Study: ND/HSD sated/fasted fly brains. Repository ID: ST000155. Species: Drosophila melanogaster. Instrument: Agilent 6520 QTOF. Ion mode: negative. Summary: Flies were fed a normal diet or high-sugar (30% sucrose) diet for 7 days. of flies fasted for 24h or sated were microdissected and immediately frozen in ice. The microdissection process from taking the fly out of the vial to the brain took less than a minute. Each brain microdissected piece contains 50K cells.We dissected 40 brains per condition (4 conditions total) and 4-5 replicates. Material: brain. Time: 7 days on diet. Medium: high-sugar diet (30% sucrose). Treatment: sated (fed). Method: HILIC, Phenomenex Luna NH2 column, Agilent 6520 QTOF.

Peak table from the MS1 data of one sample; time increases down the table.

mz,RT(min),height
291.197,4.53,1.0e3
527.392,4.53,8.2e2
278.166,4.53,8.2e2
185.010,4.53,6.8e2
363.092,4.55,1.3e3
186.974,4.55,8.1e2
280.163,4.55,7.0e2
746.520,4.55,6.9e2
237.116,4.56,2.2e3
176.045,4.58,2.0e3
381.358,4.58,1.5e3
473.116,4.58,9.8e2
476.274,4.58,6.9e2
369.359,4.60,1.0e3
493.188,4.60,9.8e2
295.161,4.60,8.1e2
217.029,4.61,2.1e3
381.135,4.61,1.0e3
343.118,4.61,8.8e2
689.553,4.61,7.7e2
337.310,4.63,1.8e3
278.171,4.63,1.1e3
176.929,4.63,8.5e2
338.105,4.63,7.1e2
131.090,4.63,6.8e2
383.327,4.65,1.1e3
549.093,4.65,8.3e2
451.134,4.66,1.8e3
369.302,4.68,1.3e3
155.946,4.68,1.2e3
333.131,4.68,8.8e2
450.258,4.68,8.7e2
359.151,4.68,8.5e2
285.099,4.70,1.8e3
618.288,4.70,1.3e3
383.320,4.70,1.1e3
254.905,4.71,7.0e2
120.038,4.73,9.3e2
381.239,4.76,1.5e3
343.112,4.76,9.5e2
324.176,4.76,9.5e2
499.364,4.78,2.0e3
194.936,4.78,1.6e3
174.957,4.78,1.5e3
310.159,4.78,1.1e3
258.919,4.78,1.1e3
527.109,4.78,9.8e2
499.361,4.80,2.1e3
173.957,4.80,1.8e3
210.922,4.80,1.3e3
156.946,4.80,1.1e3
233.044,4.80,1.1e3
192.902,4.80,9.4e2
157.035,4.80,9.3e2
313.298,4.81,1.1e3
385.081,4.81,7.4e2
713.497,4.81,7.1e2
298.281,4.83,1.8e3
174.955,4.83,1.4e3
208.070,4.83,1.4e3
361.131,4.83,1.3e3
294.184,4.83,1.2e3
270.879,4.83,1.1e3
295.148,4.83,9.7e2
135.970,4.83,7.6e2
283.137,4.85,2.3e3
176.982,4.85,1.3e3
463.321,4.85,7.5e2
171.138,4.86,1.6e3
336.897,4.86,1.1e3
485.288,4.88,2.6e3
715.509,4.88,9.5e2
369.305,4.88,8.5e2
395.386,4.88,6.9e2
307.265,4.90,1.6e3
286.272,4.90,1.3e3
286.911,4.90,1.2e3
156.949,4.91,1.4e3
213.055,4.91,1.1e3
129.091,4.91,8.7e2
417.208,4.91,8.3e2
485.283,4.93,2.7e3
208.934,4.93,1.7e3
299.258,4.93,1.6e3
94.981,4.93,6.9e2
380.083,4.95,9.8e2
292.889,4.95,9.0e2
304.200,4.95,8.4e2
209.083,4.96,2.5e3
307.262,4.96,1.7e3
194.939,4.96,1.6e3
367.243,4.96,1.5e3
325.310,4.96,9.3e2
399.221,4.96,8.5e2
353.324,4.96,7.0e2
235.180,4.98,1.1e3
343.111,4.98,1.1e3
134.972,4.98,1.0e3
282.403,4.98,9.2e2
381.244,5.00,2.5e3
401.227,5.00,1.2e3
495.181,5.00,7.4e2
295.262,5.01,1.7e3
457.232,5.01,1.2e3
193.051,5.01,1.1e3
376.216,5.01,1.1e3
199.168,5.01,9.4e2
958.972,5.01,8.7e2
471.327,5.01,8.5e2
247.135,5.01,7.3e2
1034.989,5.01,6.8e2
397.220,5.03,1.0e3
495.336,5.03,7.8e2
305.248,5.05,7.5e2
295.142,5.08,2.4e3
177.038,5.08,7.3e2
271.084,5.08,7.0e2
307.140,5.08,7.0e2
399.216,5.10,8.1e2
376.222,5.11,1.2e3
291.165,5.11,7.5e2
152.035,5.11,6.9e2
605.993,5.11,6.9e2
187.096,5.13,7.6e2
663.327,5.15,2.1e3
339.206,5.15,2.1e3
363.249,5.15,1.5e3
120.040,5.15,8.7e2
270.878,5.15,7.4e2
249.035,5.16,9.2e2
341.274,5.18,1.1e3
355.194,5.18,7.6e2
375.217,5.20,2.5e3
171.101,5.20,1.4e3
883.529,5.20,1.4e3
457.315,5.20,1.1e3
269.396,5.20,9.7e2
301.216,5.20,7.1e2
285.099,5.21,2.0e3
353.213,5.21,1.8e3
337.226,5.21,1.7e3
690.127,5.23,1.4e3
361.233,5.23,8.7e2
120.036,5.23,8.2e2
1042.039,5.23,7.0e2
897.487,5.25,1.4e3
373.205,5.25,1.4e3
847.544,5.25,1.2e3
691.974,5.25,1.1e3
941.526,5.25,8.5e2
249.029,5.25,8.3e2
423.105,5.25,7.2e2
865.568,5.26,1.1e3
917.486,5.26,8.7e2
280.387,5.26,8.2e2
363.235,5.28,9.1e2
361.234,5.30,7.9e2
352.857,5.30,7.0e2
285.046,5.31,1.1e3
939.506,5.31,8.6e2
338.233,5.31,7.8e2
297.249,5.33,1.6e3
193.054,5.33,1.4e3
373.203,5.35,1.7e3
235.181,5.35,1.1e3
281.141,5.35,7.3e2
337.230,5.36,2.3e3
239.075,5.36,1.2e3
691.981,5.36,7.3e2
449.142,5.36,7.3e2
877.484,5.38,1.1e3
898.490,5.38,7.2e2
919.483,5.38,6.8e2
339.207,5.40,1.4e3
353.210,5.41,2.0e3
258.239,5.41,9.6e2
915.477,5.43,7.0e2
845.525,5.45,1.3e3
341.272,5.45,9.2e2
291.164,5.45,7.5e2
298.245,5.45,7.2e2
381.241,5.45,7.1e2
224.056,5.46,9.8e2
399.066,5.46,7.1e2
285.270,5.48,1.4e3
379.252,5.48,1.4e3
895.473,5.48,1.2e3
209.073,5.48,7.0e2
343.113,5.50,1.4e3
155.948,5.50,8.9e2
846.532,5.50,7.9e2
192.903,5.50,7.6e2
355.321,5.51,1.4e3
303.201,5.51,7.1e2
120.038,5.53,8.5e2
215.032,5.55,1.2e3
1015.986,5.55,1.0e3
810.523,5.55,8.7e2
423.105,5.55,8.2e2
339.326,5.55,7.0e2
